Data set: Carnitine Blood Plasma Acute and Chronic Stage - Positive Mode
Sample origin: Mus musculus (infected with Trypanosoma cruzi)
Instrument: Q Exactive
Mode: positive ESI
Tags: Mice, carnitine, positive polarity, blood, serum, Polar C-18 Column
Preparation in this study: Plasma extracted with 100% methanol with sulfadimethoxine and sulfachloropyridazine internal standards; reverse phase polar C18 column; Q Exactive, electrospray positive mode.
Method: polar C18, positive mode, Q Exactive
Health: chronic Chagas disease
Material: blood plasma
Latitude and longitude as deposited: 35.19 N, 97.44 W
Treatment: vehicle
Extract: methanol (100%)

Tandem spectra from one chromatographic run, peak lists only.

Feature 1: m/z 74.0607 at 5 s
(74.0606 100) (71.6161 3) (66.8747 1) (61.2717 2) (58.2573 2) (57.0706 2) (57.0342 11) (56.0584 19) (56.0502 17) (55.6136 2) (51.3950 2)

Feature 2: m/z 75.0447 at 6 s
(75.0447 100) (71.4432 9) (68.2028 4) (62.9904 4) (62.2545 4) (57.0343 97)

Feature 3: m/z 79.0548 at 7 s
(79.0548 100) (77.0392 7) (53.0394 30) (52.0188 2) (51.0237 7)

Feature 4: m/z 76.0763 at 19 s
(76.0763 47) (59.0737 83) (58.0659 100) (58.0295 5)

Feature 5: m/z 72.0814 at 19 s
(72.0814 79) (57.0580 28) (56.0502 5) (55.0550 100) (53.0394 4)

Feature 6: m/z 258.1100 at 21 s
(258.1097 28) (184.0734 10) (124.9999 22) (104.1073 100) (86.0969 16) (60.0815 7)

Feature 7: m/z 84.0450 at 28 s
(84.0449 100) (56.0502 22)

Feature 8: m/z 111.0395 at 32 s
(97.0099 57) (88.0047 100) (87.0046 4) (83.0609 4) (56.9656 4)

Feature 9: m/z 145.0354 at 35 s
(122.0194 100) (121.9663 12) (99.0444 13) (97.0080 13) (84.9603 8) (78.9976 7) (71.0498 4)

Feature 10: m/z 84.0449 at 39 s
(84.0449 100) (56.0502 19)

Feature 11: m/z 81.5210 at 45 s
(79.0548 11) (56.9655 100)

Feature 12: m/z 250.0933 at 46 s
(250.0911 22) (232.0755 40) (226.9542 27) (226.9230 100) (224.9272 70) (222.0437 16) (222.0194 6) (208.9431 31) (204.0817 13) (203.9385 42) (198.9277 27) (196.9325 20) (188.9432 9) (185.9279 27) (136.0618 83) (105.0338 16) (84.9603 7) (56.9655 14)
